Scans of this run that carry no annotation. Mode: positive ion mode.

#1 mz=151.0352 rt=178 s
dominant, > 50 %: 87.938,134.893,107.957
intermediate, 15–50 %: 68.933,110.010,69.982,102.941,132.902,60.985,65.926
minor, ≤ 15 %: 87.977,134.944,87.991,110.042

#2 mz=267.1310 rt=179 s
dominant, > 50 %: 156.888,188.908,84.961,97.028,80.945,209.163,180.932
intermediate, 15–50 %: 214.940,220.082,207.072,90.974,175.922,181.865,235.284
minor, ≤ 15 %: 146.095,153.136,160.918,178.013,156.943,80.983,247.739,80.974

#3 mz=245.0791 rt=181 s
dominant, > 50 %: 86.094,129.099
intermediate, 15–50 %: 121.109,145.149
minor, ≤ 15 %: 243.167,188.902,145.049,129.128

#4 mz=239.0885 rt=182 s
dominant, > 50 %: 152.901,122.058
intermediate, 15–50 %: 151.920,117.959,136.869,216.895,207.836
minor, ≤ 15 %: 152.934,152.034,153.154,152.969,216.951,207.880

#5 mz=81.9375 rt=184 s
dominant, > 50 %: 81.936
minor, ≤ 15 %: 81.976

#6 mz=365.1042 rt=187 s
dominant, > 50 %: 203.052
intermediate, 15–50 %: 288.827,267.929,320.836,321.279
minor, ≤ 15 %: 284.788,76.907,233.079,347.771,203.115,284.817

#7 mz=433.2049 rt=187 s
dominant, > 50 %: 376.226,282.832,217.105,177.060
intermediate, 15–50 %: 433.202,142.032,161.094,218.107,80.946,326.294,285.940
minor, ≤ 15 %: 390.174,171.025,337.959,198.993,400.105,142.064,217.172,196.202,376.326,282.909

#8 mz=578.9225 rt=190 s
dominant, > 50 %: 136.061
intermediate, 15–50 %: 502.261,425.859,447.894,250.093,164.054,357.910,526.742,461.423,474.689,539.882
minor, ≤ 15 %: 200.858,469.859,490.514,376.810,312.830,445.104,420.232,283.266,386.088,446.891,429.146

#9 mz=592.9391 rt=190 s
dominant, > 50 %: 136.060,164.052
intermediate, 15–50 %: 505.743,270.859,82.944,540.645,97.029,466.874,374.327,536.549,561.908
minor, ≤ 15 %: 587.018,561.657,562.061,447.324,446.889,272.102,563.910,537.010,304.814,561.879,463.890

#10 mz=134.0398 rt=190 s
dominant, > 50 %: 98.959,93.012,60.985,86.018,116.927,118.920
minor, ≤ 15 %: 75.930,79.033,61.009,93.052,78.983,61.028,99.018,116.983

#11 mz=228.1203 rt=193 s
dominant, > 50 %: 84.959
intermediate, 15–50 %: 146.958,165.053
minor, ≤ 15 %: 212.869,194.969,182.937,212.055,191.180,127.045,85.005,182.958

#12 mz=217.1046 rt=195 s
dominant, > 50 %: 133.925,85.025,70.064
intermediate, 15–50 %: 111.040,155.069,198.929,83.975
minor, ≤ 15 %: 167.036,173.088,136.922,69.040,85.079

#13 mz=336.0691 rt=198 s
dominant, > 50 %: 136.063,261.189,162.078
intermediate, 15–50 %: 96.974,99.054,278.831,167.832,302.838,250.916,136.082,80.949,138.112
minor, ≤ 15 %: 252.177,99.073,297.881,278.866,302.879,96.995,162.113,162.194

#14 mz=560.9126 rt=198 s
dominant, > 50 %: 495.065,136.060,446.870,112.051,525.920,426.868,366.835
intermediate, 15–50 %: 407.852,500.981,198.028,483.179,137.059,354.681,465.978,172.957,434.844
minor, ≤ 15 %: 136.084,367.172,444.921,466.004,495.163,174.802

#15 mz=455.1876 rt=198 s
dominant, > 50 %: 455.188,349.269,80.947,420.676
intermediate, 15–50 %: 365.842,360.866,315.036,397.723,296.800,250.810,389.021,223.195,234.851
minor, ≤ 15 %: 331.200,349.342,439.084,397.763,347.102

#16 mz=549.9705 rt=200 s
dominant, > 50 %: 136.061,531.957
intermediate, 15–50 %: 232.072,464.124
minor, ≤ 15 %: 451.992,513.888,532.961,504.525,534.031,232.114,476.967,136.117,464.212,475.694,500.479,205.759,301.102,136.131,232.135

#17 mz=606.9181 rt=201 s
dominant, > 50 %: 97.027
intermediate, 15–50 %: 471.959,299.119,461.802
minor, ≤ 15 %: 561.101,453.989,136.060,570.954,560.906,195.821,196.989,443.788,527.961,420.783,464.482,97.068,97.078,556.851

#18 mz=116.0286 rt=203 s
dominant, > 50 %: 74.931,60.986
intermediate, 15–50 %: 70.064
minor, ≤ 15 %: 92.503,75.184,92.593,92.138,91.415

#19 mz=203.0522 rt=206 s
dominant, > 50 %: 122.951,154.974,63.061,84.958
intermediate, 15–50 %: 165.073
minor, ≤ 15 %: 122.999,165.110,155.030,137.058

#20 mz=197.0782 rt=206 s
dominant, > 50 %: 84.959,96.961,138.960,140.959
intermediate, 15–50 %: 156.928,124.968,114.947
minor, ≤ 15 %: 141.095,97.003,153.047,141.004,141.182,120.955,139.023,84.999,156.970

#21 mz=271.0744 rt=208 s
dominant, > 50 %: 136.061,226.253,189.922
intermediate, 15–50 %: 166.934,90.975,220.080,97.874,150.053,187.114,209.105,161.975,186.998,220.128
minor, ≤ 15 %: 131.061,236.133,234.852,136.111,225.807,249.793,90.993,136.127,234.873

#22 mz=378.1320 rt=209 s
dominant, > 50 %: 178.071
intermediate, 15–50 %: 300.836,191.147,371.824
minor, ≤ 15 %: 257.141,169.126,147.979,260.029,190.166,159.192,350.676,188.806,105.070,178.117,169.222,148.933,162.022,302.184,322.915

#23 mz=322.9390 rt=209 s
dominant, > 50 %: 203.851,73.026,271.791,136.058,320.824,281.765
intermediate, 15–50 %: 281.183,158.074
minor, ≤ 15 %: 203.892,148.102,278.978,216.222,157.005,203.912,227.767,281.831,320.898

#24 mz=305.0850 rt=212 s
dominant, > 50 %: 173.044
intermediate, 15–50 %: 76.040,259.801,276.918
minor, ≤ 15 %: 97.968,136.058,173.843,76.019,173.099,174.048,136.898,244.944,124.005,197.855,240.861,204.977,300.137,178.882,131.040,259.871,207.174,76.069

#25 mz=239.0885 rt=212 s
dominant, > 50 %: 144.991,121.084,202.910,181.973,90.904
intermediate, 15–50 %: 153.913
minor, ≤ 15 %: 168.131,145.027,145.042,90.930,153.944,182.009,145.061,202.970,182.032,203.002,163.950,121.147

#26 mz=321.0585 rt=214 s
dominant, > 50 %: 207.074,174.088,83.083,245.817
intermediate, 15–50 %: 98.983,285.875,226.825,189.016,233.833,178.075,186.120,235.812,241.980,244.204,241.196
minor, ≤ 15 %: 302.914,235.225,233.858,285.910,174.131,206.192

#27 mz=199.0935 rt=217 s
dominant, > 50 %: 102.091,85.062,96.960,136.929
intermediate, 15–50 %: 62.060,95.087,157.889,183.974,84.079
minor, ≤ 15 %: 85.093,84.957,96.986,60.935,136.981,117.129

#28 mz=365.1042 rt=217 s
dominant, > 50 %: 82.947,309.291,260.087,136.060,164.053,170.063,193.096,365.105
intermediate, 15–50 %: 332.830,306.834,217.105,135.918,202.083
minor, ≤ 15 %: 82.986,170.859,136.108

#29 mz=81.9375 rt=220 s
dominant, > 50 %: 81.936

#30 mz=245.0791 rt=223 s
dominant, > 50 %: 85.027,157.870,67.979,164.919
intermediate, 15–50 %: 220.920,127.927,107.862
minor, ≤ 15 %: 85.052,161.107,164.974,64.963

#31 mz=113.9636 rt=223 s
dominant, > 50 %: 86.016,72.937
minor, ≤ 15 %: 67.932,72.953,86.041

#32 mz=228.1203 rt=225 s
dominant, > 50 %: 160.030,84.959,148.907,182.933
intermediate, 15–50 %: 120.949,74.021,74.030
minor, ≤ 15 %: 160.066,132.951,182.993,162.838

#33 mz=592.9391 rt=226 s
dominant, > 50 %: 136.062,560.910
intermediate, 15–50 %: 312.045,463.235,530.693,488.352,532.689,407.845,408.923,469.650
minor, ≤ 15 %: 499.873,434.943,500.090,558.901,562.920,136.100,575.928,161.111,72.053,561.188,534.738,464.687

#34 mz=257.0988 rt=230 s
dominant, > 50 %: 67.054,195.867,199.964
intermediate, 15–50 %: 198.933,71.073,84.959,141.912,178.998,257.098
minor, ≤ 15 %: 181.868,180.917,195.962,195.904,67.086,195.929,200.040,200.029,195.987

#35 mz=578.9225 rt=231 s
dominant, > 50 %: 136.061
intermediate, 15–50 %: 481.956,484.895,475.881,507.135,201.079,97.027
minor, ≤ 15 %: 397.864,560.915,429.969,81.034,177.064,284.749,561.917,394.913,425.495,232.079,546.328,508.762,136.106,407.846,114.073

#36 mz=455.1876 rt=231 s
dominant, > 50 %: 177.063,455.183,378.699,203.040
intermediate, 15–50 %: 399.741,204.989,84.042,388.883,188.190,215.013
minor, ≤ 15 %: 344.968,352.039,346.396,400.147,340.869,352.058,223.029,399.834

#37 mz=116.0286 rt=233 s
dominant, > 50 %: 95.024,62.982
intermediate, 15–50 %: 78.985,88.016
minor, ≤ 15 %: 95.065,63.013,95.078,95.097,78.110,79.026

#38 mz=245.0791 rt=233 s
dominant, > 50 %: 165.884
intermediate, 15–50 %: 88.019,111.971,188.890,215.248
minor, ≤ 15 %: 165.956,164.071,88.049

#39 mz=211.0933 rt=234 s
dominant, > 50 %: 138.963,152.978,93.972,122.968
intermediate, 15–50 %: 124.965,96.958,171.905,137.963,90.902,195.821,192.973,92.045
minor, ≤ 15 %: 107.112,206.143,139.011,153.034,94.021,193.012,145.988

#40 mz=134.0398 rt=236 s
dominant, > 50 %: 92.900,75.002,60.986,118.918
intermediate, 15–50 %: 71.067,119.031,88.000,88.990,86.016
minor, ≤ 15 %: 92.928,61.066,85.111,61.074,119.059,77.997,71.096,118.963,75.048

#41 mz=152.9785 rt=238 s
dominant, > 50 %: 104.958,70.979
intermediate, 15–50 %: 122.967,67.945,60.986,67.932,69.942
minor, ≤ 15 %: 67.012,104.995,71.003,71.014,61.018

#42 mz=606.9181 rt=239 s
dominant, > 50 %: 137.064,582.330,232.083,531.788,444.749
intermediate, 15–50 %: 136.062,515.070,560.929,153.903,446.105,553.728,568.231,573.601,277.033,62.995
minor, ≤ 15 %: 327.882,334.132,334.843,531.853,458.266,444.818,462.878

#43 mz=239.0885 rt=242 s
dominant, > 50 %: 84.959,193.928,205.007,94.973,208.053
intermediate, 15–50 %: 165.967,164.940,205.036
minor, ≤ 15 %: 96.935,136.932,165.997,193.972,84.995,208.115,194.009

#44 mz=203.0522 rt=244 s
dominant, > 50 %: 154.973,84.958
intermediate, 15–50 %: 136.982,130.888
minor, ≤ 15 %: 155.024,155.045,85.005

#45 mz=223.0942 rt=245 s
dominant, > 50 %: 96.938,149.024,178.900,86.095,151.920
intermediate, 15–50 %: 156.883
minor, ≤ 15 %: 145.182,151.946

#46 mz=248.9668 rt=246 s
dominant, > 50 %: 72.080,200.920,212.947
intermediate, 15–50 %: 200.902,198.929,163.839,155.153,72.104
minor, ≤ 15 %: 200.996,213.003,155.192,163.879,213.033

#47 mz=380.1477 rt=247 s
dominant, > 50 %: 119.033
intermediate, 15–50 %: 152.058,274.906,312.361,148.072,178.069
minor, ≤ 15 %: 208.933,129.876,233.292,304.216,304.286,119.061,119.090,129.893

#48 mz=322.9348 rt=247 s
dominant, > 50 %: 136.060
intermediate, 15–50 %: 116.961,173.082,236.895,186.967,176.053,265.849,203.860
minor, ≤ 15 %: 173.104,96.056,236.935,265.884,236.952,127.154,117.009,173.136

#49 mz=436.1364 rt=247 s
dominant, > 50 %: 145.097,214.019,162.023
intermediate, 15–50 %: 293.932,179.046,434.257,187.095,116.018,388.844,152.053,353.845,262.807
minor, ≤ 15 %: 321.296,354.438,402.084,214.101,237.103,321.317,383.721,352.743,186.978,307.035

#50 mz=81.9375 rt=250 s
dominant, > 50 %: 81.936
minor, ≤ 15 %: 72.528

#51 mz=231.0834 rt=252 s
dominant, > 50 %: 74.060,156.889,150.913,135.906
intermediate, 15–50 %: 159.092,132.936,182.935,190.847,212.941
minor, ≤ 15 %: 231.083,181.025,173.920,74.085,135.968,156.946,150.957,73.880,74.098,212.967,150.982

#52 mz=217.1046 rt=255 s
dominant, > 50 %: 198.930,217.102,136.930
intermediate, 15–50 %: 146.066,115.005,84.960,178.921,75.026,167.993,118.924,158.929
minor, ≤ 15 %: 146.094,200.198,198.993,130.885

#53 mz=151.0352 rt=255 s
dominant, > 50 %: 68.982,67.935
intermediate, 15–50 %: 68.017,122.968,67.018,66.984
minor, ≤ 15 %: 149.039,70.055,66.097,67.054,67.973

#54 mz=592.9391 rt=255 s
dominant, > 50 %: 136.060,560.921,165.060,467.349
intermediate, 15–50 %: 540.727,481.943,475.146,557.736,460.886,500.727,444.814,542.897,477.240,120.040
minor, ≤ 15 %: 575.915,205.125,529.688,520.799,446.708,493.381,462.759,551.389

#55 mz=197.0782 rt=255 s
dominant, > 50 %: 138.963,180.917,122.035,96.962,182.118,94.963,150.961
intermediate, 15–50 %: 132.903
minor, ≤ 15 %: 180.944,139.114,97.072,182.178,180.974,95.006,139.016,151.025

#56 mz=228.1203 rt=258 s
dominant, > 50 %: 169.018,84.960
intermediate, 15–50 %: 202.023,132.976
minor, ≤ 15 %: 169.058,144.916,78.086,169.075,135.973

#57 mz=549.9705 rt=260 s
dominant, > 50 %: 136.061
intermediate, 15–50 %: 425.142,513.856
minor, ≤ 15 %: 485.751,513.949,245.054,532.949,507.746,451.986,416.911,304.177,196.944,261.872,210.810,503.997,136.172,136.884,437.015,136.106,200.140,531.964,341.955

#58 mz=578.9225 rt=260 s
dominant, > 50 %: 136.060
intermediate, 15–50 %: 560.902,395.912,399.765
minor, ≤ 15 %: 226.767,522.734,448.450,399.862,407.146,526.204,177.122,348.191,561.310,500.945,136.101,127.131,499.917,408.211,543.974,324.391

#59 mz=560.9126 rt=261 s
dominant, > 50 %: 137.063,392.881
intermediate, 15–50 %: 454.728,378.908,136.060,112.049,473.766
minor, ≤ 15 %: 460.457,509.177,504.103,433.229,542.716,137.102,403.746,392.942,502.674,489.032,507.472,457.171,137.131

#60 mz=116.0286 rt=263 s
dominant, > 50 %: 86.016,75.002
minor, ≤ 15 %: 99.080,86.057,75.048,75.039

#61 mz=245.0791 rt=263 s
dominant, > 50 %: 188.901,85.014,87.054,84.959
intermediate, 15–50 %: 76.927,86.093,207.264,201.001,145.065,185.911,141.919,187.103,216.132
minor, ≤ 15 %: 163.118,207.080,77.962,85.053,177.134,76.952,87.084,188.974,87.103

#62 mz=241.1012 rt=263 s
dominant, > 50 %: 204.862,186.908,98.960,172.859,116.068,129.916
intermediate, 15–50 %: 85.962,125.908,84.960,136.042
minor, ≤ 15 %: 197.128,186.962,139.110,181.216,204.910,136.119,204.936,129.948,99.006,116.107,84.980,125.965

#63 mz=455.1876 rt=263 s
dominant, > 50 %: 136.058,313.758,254.955,455.182,84.962
intermediate, 15–50 %: 427.748,362.908,192.226,392.453,421.825,174.200,341.794,80.951,422.868,379.975
minor, ≤ 15 %: 287.684,392.479,350.882,254.993,422.918,403.725,136.101

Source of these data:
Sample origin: Homo sapiens
MS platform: 6540 Q-TOF LC/MS
Time: 16 h
Treatment: IL-12/IL-18 cytokines
Material: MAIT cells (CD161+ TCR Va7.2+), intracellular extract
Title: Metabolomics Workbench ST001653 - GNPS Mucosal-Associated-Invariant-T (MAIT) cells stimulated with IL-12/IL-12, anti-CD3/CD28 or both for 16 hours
